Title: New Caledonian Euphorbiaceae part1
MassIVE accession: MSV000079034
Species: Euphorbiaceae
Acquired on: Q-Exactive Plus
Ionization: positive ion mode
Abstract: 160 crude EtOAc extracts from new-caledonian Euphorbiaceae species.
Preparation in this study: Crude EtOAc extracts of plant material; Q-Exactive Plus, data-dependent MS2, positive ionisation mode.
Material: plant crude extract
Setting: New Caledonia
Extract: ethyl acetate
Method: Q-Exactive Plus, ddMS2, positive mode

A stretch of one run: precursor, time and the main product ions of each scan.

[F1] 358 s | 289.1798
55.0186 6
69.0706 10
81.0341 15
81.0704 10
91.0546 7
93.0703 18
95.0496 9
103.0546 15
121.0650 100
122.0685 5
151.1116 6
243.0906 6
243.1740 8
289.1803 7

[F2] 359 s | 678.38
63.9229 9
67.0547 2
185.0420 2
347.0953 6
515.3195 100
516.3227 44
517.3255 6
678.3751 63

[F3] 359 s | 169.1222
55.0549 12
57.0706 8
67.0548 39
69.0704 26
71.0497 8
81.0340 22
81.0703 100
83.0495 8
83.0860 9
95.0495 22
99.0443 14
109.0651 10
109.1015 8
123.1169 20

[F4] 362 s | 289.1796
69.0705 14
81.0704 14
93.0702 19
95.0495 17
103.0545 14
121.0649 100
131.0854 12
173.0959 24
187.1116 14
201.0910 15
211.0054 13
243.1741 32
271.1690 15
289.1794 17

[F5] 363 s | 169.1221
55.0549 8
57.0705 5
67.0548 38
69.0704 15
81.0340 9
81.0703 100
83.0860 5
95.0495 13
95.0859 6
109.0650 6
109.1014 9
123.1169 66
151.1115 7
169.1222 6

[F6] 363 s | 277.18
67.0548 29
69.0705 25
79.0547 42
81.0704 47
93.0703 83
95.0859 27
105.0702 17
107.0858 52
121.1013 40
133.1012 16
135.1168 37
137.0597 100
147.1167 18
149.1323 20

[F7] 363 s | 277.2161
55.0549 14
67.0549 25
69.0705 23
79.0547 38
81.0704 41
93.0703 71
95.0859 25
105.0701 15
107.0858 42
121.1013 33
135.1168 34
137.0597 100
149.1325 15
277.2161 25

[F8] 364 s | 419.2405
81.0703 4
93.0703 3
95.0858 3
107.0858 3
111.0441 3
137.0597 22
147.1170 3
231.1744 3
277.1801 3
317.1722 100
318.1757 45
319.1790 5
335.1826 7
336.1862 3

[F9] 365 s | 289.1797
67.0549 21
69.0705 24
81.0703 24
93.0703 27
95.0856 17
105.0702 16
107.0858 16
121.0649 100
131.0857 17
133.1011 17
145.1010 16
173.0960 29
243.1733 21
289.1808 22

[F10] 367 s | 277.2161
67.0548 34
69.0704 24
79.0547 48
81.0703 45
93.0702 100
95.0858 32
107.0857 61
119.0856 18
121.1012 58
133.1010 19
135.1167 54
137.0595 29
149.1324 25
277.2159 19

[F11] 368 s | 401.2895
57.0706 86
67.0548 21
69.0341 34
69.0704 21
71.0861 73
81.0339 42
81.0703 39
83.0860 31
85.0288 33
85.1016 42
95.0859 59
109.0286 25
109.1014 29
283.2629 100

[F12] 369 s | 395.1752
57.0704 3
67.0548 3
81.0703 4
93.0703 3
95.0860 4
98.0967 100
99.1001 4
107.0858 3
109.1014 3
121.1013 3
182.1539 18
311.1170 55
312.1192 6
395.1750 3

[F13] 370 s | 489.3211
67.0548 72
81.0704 100
93.0702 83
95.0859 99
107.0858 61
109.1014 98
119.0856 73
121.1011 63
131.0852 51
133.1012 55
145.1012 61
147.1167 56
159.1169 57
173.1324 55

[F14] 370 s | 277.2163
67.0548 28
69.0704 19
79.0547 59
81.0703 37
93.0702 100
95.0858 28
105.0700 13
107.0857 71
109.1013 16
121.1012 73
133.1010 16
135.1167 68
149.1323 30
277.2159 13

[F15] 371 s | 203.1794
81.0703 18
93.0702 15
95.0858 51
105.0701 21
107.0857 32
109.1013 38
119.0855 20
121.1012 15
123.1167 7
133.1011 21
147.1166 44
161.1322 19
175.1479 10
203.1792 100

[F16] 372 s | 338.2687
67.0549 38
69.0704 42
81.0703 61
93.0702 26
95.0859 56
97.1014 21
109.1014 30
121.1012 35
139.1115 46
261.2197 23
278.2476 33
296.2579 100
310.2739 44
338.2690 33

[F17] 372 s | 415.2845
67.0549 19
79.0547 96
81.0704 32
91.0545 21
93.0703 100
95.0859 33
105.0702 19
107.0858 34
119.0857 23
121.1013 37
133.1013 23
135.1168 44
147.1167 19
149.1325 22

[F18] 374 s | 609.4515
67.0548 61
69.0704 49
81.0703 100
93.0702 76
95.0859 76
107.0858 49
109.1014 51
119.0856 58
121.1012 41
145.1011 48
159.1164 42
171.1167 47
173.1317 43
609.4550 41

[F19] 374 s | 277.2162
67.0548 29
69.0704 19
79.0547 53
81.0703 41
93.0703 100
95.0858 37
107.0858 70
109.1013 18
119.0858 15
121.1013 76
133.1012 16
135.1168 77
149.1324 36
277.2160 16

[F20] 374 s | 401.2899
57.0706 100
67.0548 19
69.0704 21
71.0861 90
81.0704 39
83.0860 34
85.1016 66
95.0859 74
97.0287 86
97.1015 20
99.0444 20
109.1014 38
127.0391 19
283.2629 25

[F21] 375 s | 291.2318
67.0548 38
69.0705 20
79.0547 57
81.0703 56
93.0703 100
95.0859 46
107.0858 85
109.1014 24
119.0857 20
121.1013 74
133.1012 21
135.1168 94
147.1167 18
149.1324 50

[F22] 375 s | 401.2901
57.0706 100
67.0549 21
69.0705 22
71.0861 93
81.0704 40
83.0860 36
85.1016 60
95.0859 72
97.0288 81
97.1016 19
99.0444 20
109.1014 36
127.0390 18
283.2630 20

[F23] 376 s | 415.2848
67.0548 18
79.0548 100
81.0704 34
91.0546 20
93.0703 100
95.0859 27
107.0858 32
119.0856 20
121.0648 20
121.1014 35
133.1012 24
135.1169 45
147.1167 19
149.1325 23

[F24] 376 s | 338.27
57.0706 18
60.0451 11
67.0549 22
69.0705 14
71.0861 16
81.0704 30
95.0859 32
109.1014 13
121.1011 12
140.1071 14
261.2209 14
278.2477 27
296.2582 100
297.2609 15

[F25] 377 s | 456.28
81.0702 74
93.0703 85
95.0859 100
105.0700 55
107.0859 91
109.1013 88
119.0856 54
121.1012 72
123.1168 55
133.1012 67
135.1168 67
147.1169 58
179.0677 55
438.2688 56

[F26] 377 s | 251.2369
55.0549 13
57.0342 37
57.0706 34
67.0548 36
69.0704 26
71.0861 31
81.0703 61
83.0860 18
93.0702 13
95.0859 100
97.1015 14
109.1014 43
121.1013 16
169.1585 49

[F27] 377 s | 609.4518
67.0548 78
69.0704 57
81.0704 100
93.0702 79
95.0859 90
107.0858 63
119.0857 56
121.1013 60
133.1013 51
145.1012 58
171.1166 57
183.1166 53
185.1325 50
197.1329 54

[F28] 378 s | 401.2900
57.0706 99
67.0549 20
69.0705 23
71.0861 100
81.0704 45
83.0860 36
85.1016 65
95.0859 78
97.0288 88
99.0443 20
109.1015 45
123.1170 21
127.0391 20
283.2627 32

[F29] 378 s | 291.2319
67.0548 33
69.0705 17
79.0547 55
81.0704 49
93.0702 100
95.0858 40
107.0857 73
109.1013 19
119.0857 18
121.1013 72
133.1011 19
135.1168 78
147.1167 18
149.1324 46

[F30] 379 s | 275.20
67.0548 26
81.0704 41
91.0545 38
93.0703 30
95.0859 32
105.0702 61
107.0857 30
119.0856 67
131.0855 24
133.1012 85
145.1010 25
147.1167 77
159.1168 25
275.2004 100
